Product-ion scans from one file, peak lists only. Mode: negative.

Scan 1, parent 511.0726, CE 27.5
{"mz": [59.0125, 83.0490, 125.0235, 139.0024, 166.9980, 225.1606, 259.0250, 287.0194, 331.0095, 451.3290], "relInt": [50, 12, 5, 5, 5, 8, 6, 10, 9, 100]}

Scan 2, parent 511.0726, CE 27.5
{"mz": [59.0125, 83.0490, 125.0235, 139.0024, 166.9980, 225.1606, 259.0250, 287.0194, 331.0095, 451.3290], "relInt": [50, 12, 5, 5, 5, 8, 6, 10, 9, 100]}

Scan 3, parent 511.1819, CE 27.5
{"mz": [61.9870, 80.9639, 119.0492, 123.0441, 163.0392, 167.0341, 168.0378, 191.0343, 209.0452, 511.1816], "relInt": [32, 9, 28, 37, 33, 100, 6, 19, 7, 20]}

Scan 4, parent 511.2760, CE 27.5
{"mz": [59.0126, 61.9870, 71.0126, 85.0282, 89.0232, 101.0233, 131.0341, 319.2125, 451.2544, 452.2580], "relInt": [50, 74, 42, 18, 19, 37, 15, 37, 100, 15]}

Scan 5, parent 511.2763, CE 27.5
{"mz": [59.0125, 61.9871, 71.0126, 85.0283, 89.0233, 101.0233, 113.0234, 131.0341, 319.2123, 451.2545], "relInt": [77, 26, 58, 25, 31, 50, 22, 26, 61, 100]}

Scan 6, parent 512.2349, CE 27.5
{"mz": [59.0125, 61.9870], "relInt": [2, 100]}

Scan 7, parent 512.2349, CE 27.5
{"mz": [59.0126, 61.9870, 71.0127], "relInt": [2, 100, 1]}

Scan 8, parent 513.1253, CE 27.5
{"mz": [99.0077, 113.0234, 113.9947, 115.0027, 134.0363, 174.0161, 193.0500, 277.0563, 337.0775, 513.1248], "relInt": [9, 9, 24, 10, 20, 21, 15, 48, 96, 100]}

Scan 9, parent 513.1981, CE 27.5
{"mz": [59.0126, 96.9589, 123.0441, 125.0234, 137.0599, 153.0548, 161.0237, 168.0054, 287.0927, 513.2028], "relInt": [12, 39, 94, 11, 6, 100, 10, 9, 9, 79]}

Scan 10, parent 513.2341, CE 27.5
{"mz": [59.0125, 61.9870, 71.0126, 101.0232, 161.0963, 161.1328, 187.1122, 189.0916, 205.1228, 513.2339], "relInt": [56, 19, 30, 16, 23, 13, 32, 23, 20, 100]}

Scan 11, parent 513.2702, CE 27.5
{"mz": [59.0125, 61.9871, 71.0126, 85.0282, 89.0232, 101.0233, 113.0234, 119.0339, 381.2279, 513.2706], "relInt": [100, 5, 21, 5, 19, 11, 8, 6, 5, 6]}

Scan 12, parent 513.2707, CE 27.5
{"mz": [59.0125, 71.0126, 85.0282, 89.0232, 101.0233, 113.0234, 119.0339, 179.0552, 453.2495, 454.2530], "relInt": [100, 15, 2, 17, 8, 6, 7, 2, 20, 3]}

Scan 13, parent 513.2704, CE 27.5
{"mz": [59.0125, 71.0126, 73.0282, 89.0232, 99.0076, 101.0233, 113.0234, 119.0340, 149.0447, 453.2490], "relInt": [100, 52, 16, 60, 18, 42, 19, 14, 33, 15]}

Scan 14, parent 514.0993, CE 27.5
{"mz": [61.9870, 109.0285, 123.0444, 177.0185, 189.0186, 190.0273, 217.0140, 299.0560, 341.0669, 451.1039], "relInt": [100, 19, 16, 25, 34, 12, 27, 12, 81, 60]}

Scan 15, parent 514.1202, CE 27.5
{"mz": [61.9871, 98.0236, 109.0285, 123.0442, 150.0313, 153.0184, 153.0549, 165.0546, 297.0614, 451.1245], "relInt": [100, 24, 21, 36, 10, 43, 36, 12, 34, 66]}

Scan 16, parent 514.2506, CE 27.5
{"mz": [59.0125, 61.9870, 71.0125, 89.0230, 101.0236], "relInt": [4, 100, 3, 2, 1]}

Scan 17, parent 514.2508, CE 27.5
{"mz": [59.0125, 61.9870, 71.0125, 73.0282, 85.0284, 89.0231, 101.0232, 113.0232, 382.2316, 383.2433], "relInt": [6, 100, 5, 1, 1, 3, 2, 2, 2, 1]}

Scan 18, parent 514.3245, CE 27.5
{"mz": [61.9871], "relInt": [100]}

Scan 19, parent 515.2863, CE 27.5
{"mz": [59.0125, 71.0126, 85.0284, 89.0232, 101.0233, 113.0234, 119.0339, 179.0556, 455.2653, 456.2690], "relInt": [100, 13, 2, 14, 7, 5, 8, 3, 22, 4]}

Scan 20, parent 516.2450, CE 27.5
{"mz": [59.0125, 61.9870, 71.0125, 73.0283, 85.0284, 89.0230, 101.0230, 102.0264, 131.0341, 149.0448], "relInt": [9, 100, 6, 2, 2, 4, 3, 1, 2, 1]}

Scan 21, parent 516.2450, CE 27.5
{"mz": [59.0125, 61.9871, 71.0126, 85.0282, 89.0235, 101.0233], "relInt": [5, 100, 2, 1, 1, 2]}

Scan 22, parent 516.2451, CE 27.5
{"mz": [59.0126, 61.9870, 69.6587], "relInt": [1, 100, 1]}

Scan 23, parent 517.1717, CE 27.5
{"mz": [132.0207, 134.0364, 146.0364, 160.0158, 164.0471, 175.0393, 179.0705, 193.0500, 337.0929, 517.1718], "relInt": [20, 25, 35, 84, 23, 100, 30, 25, 91, 35]}

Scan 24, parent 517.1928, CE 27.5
{"mz": [59.0126, 71.0126, 89.0232, 135.0442, 145.0286, 153.0549, 161.0236, 179.0343, 293.0874, 307.0821], "relInt": [52, 41, 37, 100, 46, 27, 28, 84, 26, 31]}

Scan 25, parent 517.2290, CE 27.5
{"mz": [59.0125, 71.0126, 89.0232, 101.0232, 135.0442, 161.0963, 187.1121, 189.0915, 267.1060, 517.2291], "relInt": [55, 28, 16, 20, 19, 21, 29, 19, 20, 100]}

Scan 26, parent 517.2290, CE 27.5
{"mz": [59.0125, 71.0125, 101.0232, 123.0441, 153.0548, 161.0963, 187.1122, 267.1066, 355.1187, 517.2292], "relInt": [42, 22, 17, 65, 100, 12, 14, 14, 22, 69]}

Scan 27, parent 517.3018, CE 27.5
{"mz": [59.0125, 61.9871, 71.0126, 85.0285, 89.0232, 101.0232, 113.0234, 119.0341, 179.0553, 457.2800], "relInt": [100, 3, 12, 2, 17, 9, 6, 8, 3, 9]}

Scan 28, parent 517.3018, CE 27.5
{"mz": [59.0125, 71.0125, 73.0283, 85.0281, 89.0231, 101.0231, 113.0231, 161.0453, 457.2808, 458.2841], "relInt": [100, 6, 1, 2, 2, 4, 3, 1, 38, 6]}

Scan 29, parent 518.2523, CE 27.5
{"mz": [78.9578, 96.9684, 150.9796, 152.9949, 153.9986, 171.0057, 431.2202, 432.2251, 518.2519], "relInt": [46, 6, 2, 100, 2, 4, 19, 2, 3]}

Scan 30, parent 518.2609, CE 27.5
{"mz": [59.0126, 61.9870], "relInt": [1, 100]}

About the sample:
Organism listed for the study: Cinnamomum camphora
MS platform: Q Exactive
Title: Reference metabolome of Cinnamomum camphora, several tissues, redundant spectra removed
